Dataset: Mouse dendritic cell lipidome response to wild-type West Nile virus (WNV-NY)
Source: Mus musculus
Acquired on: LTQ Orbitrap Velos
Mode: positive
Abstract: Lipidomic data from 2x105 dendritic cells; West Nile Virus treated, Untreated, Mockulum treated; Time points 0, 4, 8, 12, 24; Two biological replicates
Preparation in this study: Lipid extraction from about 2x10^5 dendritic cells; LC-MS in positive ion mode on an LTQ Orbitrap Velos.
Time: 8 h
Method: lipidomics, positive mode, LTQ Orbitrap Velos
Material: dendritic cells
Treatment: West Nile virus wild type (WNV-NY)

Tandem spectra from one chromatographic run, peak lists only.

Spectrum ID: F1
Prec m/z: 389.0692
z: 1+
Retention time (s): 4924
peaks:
165.214 4, 176.922 5, 187.123 4, 194.156 4, 207.200 10,
231.187 5, 237.245 6, 249.265 4, 263.065 4, 269.108 6,
271.124 4, 277.208 15, 291.118 8, 298.151 6, 299.017 3,
325.357 5, 327.249 8, 328.184 11, 329.203 30, 329.959 9,
331.135 5, 345.328 6, 347.108 22, 361.367 12, 370.442 18,
371.246 100, 372.291 54, 373.366 5
$$$$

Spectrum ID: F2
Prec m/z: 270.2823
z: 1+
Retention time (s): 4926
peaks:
98.033 2, 112.869 2, 126.120 6, 133.158 2, 140.094 1,
144.146 5, 158.100 100, 183.107 3, 186.232 2, 192.084 4,
193.175 2, 210.091 12, 212.261 7, 213.098 2, 214.020 1,
227.217 2, 228.154 7, 234.190 3, 238.242 2, 242.159 2,
252.192 44, 253.111 12
$$$$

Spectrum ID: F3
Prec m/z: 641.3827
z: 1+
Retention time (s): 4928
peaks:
195.032 58, 283.249 43, 284.335 15, 286.217 8, 307.252 19,
314.363 9, 347.331 11, 363.034 8, 413.172 10, 425.356 11,
447.213 15, 463.417 8, 499.704 25, 503.282 18, 509.285 12,
526.740 10, 528.504 9, 553.527 17, 581.437 17, 583.563 19,
584.465 16, 585.443 16, 595.551 16, 599.599 17, 605.924 12,
622.772 42, 623.554 100, 624.702 82
$$$$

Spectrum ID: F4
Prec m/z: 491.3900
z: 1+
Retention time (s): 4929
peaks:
171.130 12, 179.121 8, 197.157 5, 207.165 5, 239.275 10,
241.250 7, 303.263 7, 333.351 12, 341.160 8, 356.287 8,
361.383 8, 370.988 10, 379.221 10, 389.472 8, 395.434 7,
403.228 11, 429.399 15, 430.967 13, 432.119 11, 432.867 9,
433.503 6, 447.458 8, 448.330 9, 450.145 14, 455.474 20,
456.360 10, 473.492 100, 474.416 21
$$$$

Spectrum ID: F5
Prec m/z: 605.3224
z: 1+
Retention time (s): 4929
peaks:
95.086 3, 109.102 4, 116.065 3, 121.103 5, 159.082 16,
165.166 3, 170.877 3, 193.043 10, 197.133 4, 205.046 4,
213.165 11, 215.145 31, 223.054 19, 241.066 7, 243.176 12,
269.199 2, 271.208 87, 279.117 100, 297.128 13, 335.180 71,
343.088 7, 361.101 5, 417.160 4, 437.127 3, 493.197 8,
549.258 5, 561.509 3, 605.322 73
$$$$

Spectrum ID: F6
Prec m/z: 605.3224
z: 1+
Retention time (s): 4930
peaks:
159.131 3, 204.866 4, 215.098 14, 223.058 9, 237.221 4,
241.166 15, 243.214 6, 255.180 5, 269.310 5, 271.135 57,
277.329 3, 279.153 41, 281.137 3, 297.130 25, 335.131 100,
335.810 8, 343.099 4, 353.183 3, 411.285 3, 437.195 4,
493.270 26, 494.256 3, 545.479 6, 547.664 4, 549.249 91,
555.654 3, 587.422 21, 588.313 9
$$$$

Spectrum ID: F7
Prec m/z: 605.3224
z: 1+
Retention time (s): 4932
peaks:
159.124 7, 213.188 3, 215.163 11, 223.012 6, 239.242 3,
241.103 11, 243.202 5, 265.319 2, 271.159 48, 277.181 3,
279.100 45, 280.237 2, 293.232 2, 297.108 24, 335.094 100,
347.276 2, 353.250 4, 355.018 2, 399.283 2, 411.212 3,
437.087 8, 493.183 29, 545.391 8, 547.245 3, 549.327 67,
586.565 2, 587.696 20, 588.625 4
$$$$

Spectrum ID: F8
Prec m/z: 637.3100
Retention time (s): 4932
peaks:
337.028 1, 393.090 7, 525.185 19, 581.249 100, 637.311 35
$$$$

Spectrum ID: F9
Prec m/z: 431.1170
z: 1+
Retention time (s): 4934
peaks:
98.985 100, 120.145 2, 180.082 2, 195.036 3, 208.955 23,
210.952 13, 252.959 2, 296.094 2, 311.299 2, 316.928 11,
320.923 3, 361.030 8, 413.081 26, 423.976 2
$$$$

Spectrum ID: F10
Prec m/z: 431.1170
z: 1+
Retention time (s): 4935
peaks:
125.131 8, 175.140 4, 208.882 6, 210.967 8, 237.037 84,
283.178 3, 289.305 3, 293.167 3, 297.152 3, 307.232 4,
318.910 47, 320.114 4, 320.903 100, 322.020 3, 322.925 4,
326.882 4, 340.951 4, 343.105 19, 357.206 3, 370.250 3,
371.187 13, 373.359 3, 375.319 8, 388.472 4, 389.282 5,
395.340 6, 413.093 80, 414.031 22
$$$$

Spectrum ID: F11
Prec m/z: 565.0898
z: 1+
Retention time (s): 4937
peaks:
159.128 5, 169.095 9, 220.199 6, 241.271 15, 253.153 5,
271.329 9, 279.112 10, 281.291 12, 294.154 6, 310.312 13,
335.162 14, 371.046 100, 391.468 7, 418.911 6, 425.191 9,
487.477 6, 491.593 6, 503.840 6, 505.510 11, 507.496 6,
509.237 76, 510.491 6, 521.638 6, 523.084 10, 535.440 6,
546.636 28, 547.419 42, 548.140 56
$$$$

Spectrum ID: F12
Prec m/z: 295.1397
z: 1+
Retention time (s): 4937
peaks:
95.087 15, 109.102 18, 116.969 65, 122.912 20, 123.025 18,
127.111 9, 138.052 9, 178.976 100, 180.918 87, 225.048 12,
235.040 19, 237.114 10, 243.894 9, 277.202 16
$$$$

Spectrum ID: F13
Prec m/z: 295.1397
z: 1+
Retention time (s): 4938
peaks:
111.040 5, 141.154 4, 149.114 4, 161.032 9, 179.099 9,
182.103 4, 182.984 12, 195.063 4, 207.150 11, 208.085 11,
211.254 6, 221.228 6, 225.206 5, 233.043 6, 235.023 38,
235.868 10, 237.097 51, 239.191 10, 241.140 4, 249.183 13,
252.228 8, 253.056 15, 259.270 14, 263.187 11, 267.248 10,
277.289 100, 278.277 21, 279.113 6
$$$$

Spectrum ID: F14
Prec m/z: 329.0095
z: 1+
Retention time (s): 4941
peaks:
98.985 100, 116.969 10, 174.994 10, 176.991 5, 184.858 2,
187.115 1, 195.038 42, 268.266 25, 268.953 5
$$$$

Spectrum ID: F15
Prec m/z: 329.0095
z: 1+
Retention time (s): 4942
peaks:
99.031 1, 175.008 15, 177.092 5, 195.007 3, 197.024 1,
201.190 2, 231.178 2, 235.157 1, 250.991 37, 251.822 3,
253.009 100, 268.269 34, 269.193 3, 283.178 3, 287.192 1,
293.248 2, 311.145 26, 312.273 2
$$$$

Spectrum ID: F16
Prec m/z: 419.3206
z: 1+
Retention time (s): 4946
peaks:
107.118 3, 127.110 66, 141.111 17, 148.996 27, 161.177 4,
163.159 2, 167.101 4, 195.178 7, 251.152 5, 261.206 16,
273.974 11, 275.140 100, 279.229 9, 289.121 21, 293.172 27,
307.240 11, 307.993 2, 335.322 3, 345.390 7, 359.150 7,
360.106 2, 363.438 3, 373.412 2, 377.246 2, 383.350 14,
384.202 4, 401.359 43, 402.328 7
$$$$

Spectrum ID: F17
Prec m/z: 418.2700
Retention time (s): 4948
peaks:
122.041 5, 165.140 19, 166.146 12, 181.107 4, 182.169 11,
191.182 14, 204.195 7, 210.022 4, 237.157 30, 248.981 8,
250.115 8, 269.185 5, 277.325 5, 291.268 4, 295.125 4,
305.244 13, 327.215 5, 332.408 7, 341.242 7, 358.220 13,
359.307 7, 360.357 14, 362.258 21, 365.271 5, 376.310 18,
383.234 9, 400.327 100, 401.391 67
$$$$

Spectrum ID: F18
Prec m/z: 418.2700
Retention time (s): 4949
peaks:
152.102 11, 165.034 18, 166.176 42, 191.222 15, 197.107 14,
237.158 34, 251.284 83, 318.244 15, 341.310 12, 347.210 17,
354.392 11, 357.758 17, 358.695 26, 362.234 34, 372.347 18,
374.308 13, 375.250 15, 376.256 30, 377.030 14, 378.299 14,
383.308 24, 384.402 15, 388.281 18, 390.849 14, 392.177 41,
399.698 11, 400.399 98, 401.316 100
$$$$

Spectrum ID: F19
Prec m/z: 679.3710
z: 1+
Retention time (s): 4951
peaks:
157.040 12, 223.178 9, 283.172 7, 317.272 9, 337.420 9,
341.372 10, 351.254 16, 373.353 11, 412.204 16, 443.358 12,
459.684 9, 491.521 23, 532.868 9, 549.546 19, 567.531 9,
580.792 11, 590.773 12, 603.655 19, 605.655 8, 618.125 11,
619.499 10, 627.582 12, 634.584 9, 643.811 9, 649.794 9,
660.920 13, 661.709 100, 662.635 97
$$$$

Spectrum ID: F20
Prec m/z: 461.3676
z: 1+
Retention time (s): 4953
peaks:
85.081 44, 97.089 4, 99.110 34, 113.143 13, 139.093 2,
141.073 77, 149.051 7, 155.187 80, 166.959 3, 203.059 2,
209.173 2, 255.144 2, 259.097 2, 288.113 7, 289.225 100,
290.089 2, 303.090 77, 307.201 47, 311.261 3, 321.191 41,
375.205 2, 401.445 2, 403.390 2, 415.797 2, 418.374 2,
425.171 2, 443.439 14, 444.433 4
$$$$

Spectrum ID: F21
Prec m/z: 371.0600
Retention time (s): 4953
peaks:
116.969 13, 118.985 2, 159.017 3, 161.032 2, 184.857 1,
192.900 2, 195.038 100, 237.086 1, 252.958 2, 268.953 8,
285.013 1, 295.005 1, 311.000 10, 329.011 14, 353.047 5,
355.074 2, 371.058 8
$$$$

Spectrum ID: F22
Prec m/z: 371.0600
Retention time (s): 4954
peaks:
129.031 8, 147.157 5, 161.057 1, 177.199 1, 195.013 21,
203.066 3, 237.140 2, 241.181 5, 253.083 1, 259.198 21,
268.165 1, 268.971 4, 287.033 2, 294.983 10, 311.018 9,
313.065 2, 327.356 1, 329.048 100, 353.077 20, 355.072 60,
355.837 1
$$$$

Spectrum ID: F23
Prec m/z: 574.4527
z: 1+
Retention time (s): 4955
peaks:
127.991 83, 141.991 9, 213.248 9, 255.239 15, 271.282 9,
283.325 9, 311.378 8, 337.383 14, 338.249 8, 339.393 10,
380.372 10, 433.318 25, 434.247 27, 435.299 27, 447.428 42,
464.508 15, 496.211 9, 499.494 16, 503.854 10, 514.229 25,
517.812 10, 521.291 19, 530.242 26, 542.327 11, 546.652 10,
556.503 100, 557.510 84, 565.559 18
$$$$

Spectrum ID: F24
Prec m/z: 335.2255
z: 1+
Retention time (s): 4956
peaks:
135.175 9, 139.112 14, 149.154 34, 181.075 6, 191.200 31,
193.138 7, 195.234 29, 197.118 9, 220.979 13, 221.961 7,
223.034 7, 233.112 20, 237.223 8, 243.289 17, 247.229 19,
253.151 10, 275.262 13, 276.197 27, 289.334 10, 290.333 11,
291.291 8, 292.169 7, 293.157 19, 299.294 19, 307.138 7,
317.314 100, 318.282 63, 319.335 9
$$$$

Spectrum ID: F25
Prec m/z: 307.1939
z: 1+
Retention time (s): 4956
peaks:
94.942 4, 121.030 100, 123.118 6, 149.025 84, 165.105 5,
187.791 5, 213.057 33, 239.043 5, 267.122 4, 289.193 5,
289.236 6
$$$$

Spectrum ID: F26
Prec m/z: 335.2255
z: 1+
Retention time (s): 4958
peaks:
140.971 7, 149.034 19, 177.209 19, 189.183 6, 193.038 8,
195.101 10, 205.252 13, 217.093 5, 229.146 11, 233.167 21,
243.054 9, 245.223 5, 271.259 7, 273.342 7, 275.190 35,
277.285 15, 279.197 18, 280.277 6, 281.194 13, 289.287 22,
293.180 43, 294.362 11, 299.254 30, 305.234 8, 306.358 5,
317.212 100, 318.247 26, 326.877 14
$$$$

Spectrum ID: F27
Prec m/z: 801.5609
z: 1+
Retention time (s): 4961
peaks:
203.176 7, 219.141 100, 293.211 1, 395.171 1, 448.350 2,
504.109 5, 545.459 5, 546.554 1, 559.660 3, 560.488 6,
584.601 1, 616.163 1, 671.672 4, 672.498 3, 689.022 1,
708.693 1, 728.354 9, 741.740 5, 745.536 2, 747.815 1,
755.460 2, 757.596 1, 765.126 1, 768.333 2, 783.092 14,
783.812 12, 784.601 29, 786.142 2
$$$$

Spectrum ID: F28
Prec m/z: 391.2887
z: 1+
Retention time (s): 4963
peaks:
85.091 2, 113.099 21, 117.058 2, 141.116 3, 148.977 66,
167.031 15, 195.111 4, 195.845 2, 233.146 6, 245.173 2,
251.104 3, 261.146 11, 275.189 6, 277.123 1, 278.198 2,
279.222 100, 289.182 3, 307.264 2, 315.360 2, 329.326 1,
331.229 5, 333.325 2, 345.186 3, 349.251 2, 355.313 2,
369.864 2, 373.343 30, 374.136 9
$$$$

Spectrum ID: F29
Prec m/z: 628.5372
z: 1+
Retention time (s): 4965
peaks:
293.289 10, 297.199 12, 348.310 7, 352.980 7, 355.327 25,
367.310 11, 369.212 8, 377.358 25, 430.507 7, 452.994 8,
485.409 10, 513.362 14, 521.486 7, 523.541 21, 524.562 11,
543.150 14, 547.400 9, 551.521 7, 555.474 10, 563.594 10,
565.516 7, 568.509 8, 570.441 18, 571.264 12, 586.153 32,
587.113 24, 610.642 73, 611.518 100
$$$$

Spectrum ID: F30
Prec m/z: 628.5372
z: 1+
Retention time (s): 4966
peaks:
281.352 9, 285.252 9, 344.271 10, 351.154 10, 355.318 25,
369.416 8, 383.236 17, 415.199 9, 467.756 7, 477.565 9,
495.374 10, 509.425 9, 513.403 8, 523.722 22, 533.402 9,
542.959 29, 551.609 12, 567.571 23, 568.405 30, 569.183 8,
570.588 11, 571.421 24, 587.055 32, 592.672 18, 593.460 18,
610.868 68, 611.561 100, 612.409 15
$$$$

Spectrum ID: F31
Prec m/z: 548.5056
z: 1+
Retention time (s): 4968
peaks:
215.098 6, 246.281 6, 269.102 6, 282.245 10, 285.224 11,
292.224 11, 296.144 7, 306.366 7, 309.277 7, 313.311 9,
348.348 10, 367.328 9, 403.469 7, 411.224 10, 416.237 11,
436.434 7, 448.123 6, 474.074 14, 475.502 45, 484.429 7,
488.217 13, 503.429 10, 511.117 9, 512.469 23, 518.278 8,
530.562 100, 531.527 97, 540.605 9
$$$$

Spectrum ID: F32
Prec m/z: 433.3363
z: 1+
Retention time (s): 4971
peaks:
98.985 67, 149.025 100, 154.996 3, 190.221 3, 208.955 8,
210.952 12, 292.929 3, 314.885 3, 365.782 3, 388.967 3
$$$$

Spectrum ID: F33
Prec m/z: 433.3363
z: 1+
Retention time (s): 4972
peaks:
85.119 54, 99.120 18, 127.142 76, 141.085 76, 149.018 26,
167.085 2, 208.979 6, 211.009 4, 274.335 11, 275.166 100,
279.266 3, 287.311 2, 288.328 9, 289.134 81, 289.935 3,
293.217 29, 294.078 2, 307.229 35, 319.068 10, 320.955 45,
322.849 37, 324.051 4, 359.411 2, 375.303 4, 377.213 4,
398.236 2, 415.365 13, 416.278 15
$$$$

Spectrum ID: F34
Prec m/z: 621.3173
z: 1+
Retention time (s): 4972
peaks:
121.103 4, 147.118 26, 159.082 15, 175.017 5, 189.166 4,
193.043 9, 213.166 9, 215.145 30, 223.054 56, 231.080 4,
239.050 5, 241.065 8, 243.176 9, 245.000 16, 271.208 55,
279.117 51, 295.113 7, 297.129 6, 312.925 19, 321.032 9,
335.180 19, 377.095 17, 397.064 7, 427.068 17, 433.158 86,
453.127 31, 509.190 38, 621.316 100
$$$$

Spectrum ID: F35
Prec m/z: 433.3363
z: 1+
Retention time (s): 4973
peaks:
85.091 37, 99.092 17, 127.087 54, 141.097 56, 148.977 22,
208.986 3, 210.958 4, 274.239 8, 275.115 100, 279.174 2,
287.007 2, 289.185 83, 293.106 28, 307.175 25, 319.043 8,
320.906 38, 322.946 23, 323.920 4, 345.079 2, 373.147 2,
377.251 2, 388.990 2, 390.299 2, 391.345 2, 399.971 3,
415.480 13, 416.321 14, 424.705 2
$$$$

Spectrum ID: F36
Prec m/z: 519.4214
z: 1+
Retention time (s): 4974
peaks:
149.113 5, 183.033 7, 223.118 8, 227.184 8, 237.184 5,
239.183 10, 249.162 13, 265.305 7, 283.191 25, 289.176 6,
311.301 18, 379.311 5, 389.168 7, 407.275 8, 416.025 5,
431.861 5, 437.407 11, 459.349 15, 460.511 10, 469.495 9,
483.516 13, 484.414 9, 491.404 11, 501.407 100, 502.327 22,
503.046 10, 503.667 8, 509.845 8
$$$$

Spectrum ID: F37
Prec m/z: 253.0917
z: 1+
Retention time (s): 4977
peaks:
84.085 1, 97.131 2, 109.077 2, 137.161 2, 147.175 3,
151.075 16, 155.162 3, 156.912 2, 169.096 5, 175.086 13,
177.062 7, 179.219 5, 180.047 4, 181.135 3, 191.207 1,
192.124 5, 193.030 100, 193.999 4, 195.116 42, 196.144 3,
197.086 5, 207.254 10, 209.101 5, 211.024 93, 211.840 1,
217.126 8, 235.143 75, 236.167 6
$$$$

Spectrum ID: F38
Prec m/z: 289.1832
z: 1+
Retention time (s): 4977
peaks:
95.086 3, 98.985 6, 106.087 14, 107.893 3, 111.909 3,
112.151 3, 116.910 15, 121.030 13, 125.001 8, 132.905 4,
144.942 11, 160.979 5, 162.975 10, 172.973 100, 174.916 87,
174.974 4, 190.983 11, 217.134 4, 224.967 12, 228.203 3,
229.036 29, 271.211 4
$$$$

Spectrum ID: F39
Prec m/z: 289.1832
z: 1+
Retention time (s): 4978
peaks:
115.080 9, 121.162 7, 124.933 5, 137.173 4, 149.187 19,
151.079 8, 165.054 3, 169.185 5, 191.003 7, 193.191 2,
201.180 10, 205.226 2, 207.140 16, 215.079 8, 219.265 15,
225.094 21, 229.047 100, 230.144 13, 233.126 3, 246.022 3,
247.100 3, 248.994 4, 257.095 9, 261.308 7, 262.265 9,
271.217 83, 272.126 5
$$$$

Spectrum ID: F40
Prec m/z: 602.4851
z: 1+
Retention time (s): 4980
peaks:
142.143 7, 156.182 28, 223.169 5, 224.121 6, 332.267 6,
339.349 7, 346.230 5, 368.444 6, 372.431 6, 400.209 6,
428.350 5, 484.435 5, 493.025 5, 494.477 5, 504.707 5,
519.543 7, 525.097 10, 542.097 5, 543.275 24, 544.202 11,
546.458 7, 566.465 14, 567.322 19, 568.623 5, 574.794 10,
584.525 97, 585.453 100, 586.112 11
$$$$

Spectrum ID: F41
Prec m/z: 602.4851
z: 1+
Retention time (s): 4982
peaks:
142.140 8, 155.066 8, 156.079 18, 201.106 9, 234.058 6,
338.383 8, 345.269 7, 346.255 8, 347.316 6, 375.273 15,
383.207 7, 394.457 7, 424.201 7, 433.527 7, 476.173 9,
477.413 11, 497.658 7, 542.508 19, 543.431 9, 555.389 23,
559.309 19, 566.342 15, 567.403 17, 581.804 7, 584.518 86,
585.536 100, 593.537 10, 594.164 11
$$$$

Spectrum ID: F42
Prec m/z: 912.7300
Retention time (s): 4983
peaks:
314.749 6, 544.682 10, 599.511 12, 635.562 14, 684.710 37,
754.144 45, 851.217 16, 852.694 64, 857.585 13, 870.154 15,
880.548 19, 883.149 13, 885.120 21, 894.820 100
$$$$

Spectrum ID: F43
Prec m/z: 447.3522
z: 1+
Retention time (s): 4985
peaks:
85.074 25, 99.090 20, 141.068 77, 148.963 7, 167.083 2,
286.877 1, 287.975 4, 289.072 100, 307.141 35
$$$$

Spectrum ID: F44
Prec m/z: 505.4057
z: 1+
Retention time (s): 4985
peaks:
181.093 6, 191.193 6, 227.170 13, 235.162 23, 249.120 7,
255.230 11, 269.289 5, 270.336 6, 307.162 5, 333.398 14,
337.260 6, 349.383 9, 362.100 5, 410.235 8, 420.019 5,
444.943 9, 445.689 15, 447.427 14, 449.513 12, 455.431 6,
469.689 5, 475.140 8, 478.363 10, 487.385 100, 488.358 51,
489.211 6, 496.939 7, 505.398 82
$$$$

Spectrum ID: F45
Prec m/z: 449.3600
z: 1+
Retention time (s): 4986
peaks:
85.059 32, 86.122 13, 100.060 13, 141.097 82, 142.083 69,
143.104 19, 149.054 7, 150.053 5, 151.050 4, 167.028 2,
197.130 2, 237.798 2, 289.161 40, 290.187 100, 291.118 91,
305.692 3, 307.367 10, 308.294 34, 309.156 31, 317.365 2,
335.129 2, 389.289 8, 390.249 2, 393.168 2, 402.361 2,
413.449 5, 431.362 35, 432.344 10
$$$$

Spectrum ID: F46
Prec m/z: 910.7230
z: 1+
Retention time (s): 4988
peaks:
256.277 36, 311.244 11, 356.801 42, 462.242 37, 479.414 24,
534.652 28, 560.441 38, 576.589 25, 598.592 25, 608.440 44,
626.809 23, 648.664 18, 679.841 18, 716.792 28, 739.654 88,
767.807 19, 791.845 74, 806.887 18, 851.631 54, 865.032 34,
875.018 43, 892.853 100, 893.521 18, 894.482 20
$$$$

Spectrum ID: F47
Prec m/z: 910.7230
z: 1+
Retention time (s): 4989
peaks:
211.164 27, 257.116 14, 284.112 11, 295.101 9, 335.202 11,
339.244 26, 436.468 23, 530.692 16, 608.665 28, 635.590 20,
636.710 67, 638.730 13, 649.667 15, 651.372 24, 664.979 68,
678.825 21, 696.465 12, 806.597 42, 807.840 23, 811.518 32,
837.318 23, 850.648 29, 863.737 28, 868.114 11, 875.609 17,
881.590 12, 892.933 100, 893.624 17
$$$$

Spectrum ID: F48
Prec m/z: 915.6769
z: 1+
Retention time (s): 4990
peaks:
205.117 28, 281.317 48, 355.237 10, 411.239 32, 469.518 36,
537.553 15, 577.414 32, 630.456 49, 631.604 21, 633.706 58,
668.876 24, 673.907 31, 709.565 48, 749.834 45, 752.672 24,
781.937 17, 788.624 32, 791.851 31, 803.101 33, 830.873 21,
834.751 25, 855.706 100, 857.934 13, 879.955 19, 898.063 88,
899.248 96, 906.733 26
$$$$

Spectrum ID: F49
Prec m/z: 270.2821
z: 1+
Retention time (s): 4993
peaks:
119.006 1, 123.138 1, 125.129 4, 140.100 1, 140.935 2,
144.142 2, 147.018 1, 155.022 2, 156.159 3, 158.135 100,
171.064 2, 180.113 1, 185.109 1, 193.247 3, 208.063 1,
209.153 3, 210.155 12, 211.141 3, 212.170 9, 214.196 2,
216.226 3, 228.094 5, 234.249 9, 235.107 5, 238.121 1,
242.029 6, 252.263 38, 253.140 11
$$$$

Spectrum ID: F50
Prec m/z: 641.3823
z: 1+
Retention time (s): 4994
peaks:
194.957 100, 195.854 14, 283.218 24, 284.246 31, 317.330 19,
321.162 12, 349.231 11, 354.383 11, 405.266 21, 413.239 24,
423.761 14, 448.361 27, 450.288 16, 503.400 22, 513.370 14,
522.907 14, 542.697 12, 565.314 18, 567.401 14, 581.138 25,
583.370 14, 585.130 18, 598.569 14, 619.164 14, 621.083 34,
622.618 64, 623.595 96, 624.503 91
$$$$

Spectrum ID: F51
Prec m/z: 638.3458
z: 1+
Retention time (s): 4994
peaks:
133.087 3, 273.944 3, 283.265 6, 311.294 6, 319.859 3,
337.028 4, 337.776 3, 393.091 8, 394.092 8, 470.121 3,
525.185 8, 526.188 33, 540.012 3, 581.249 15, 582.252 100,
631.082 3
$$$$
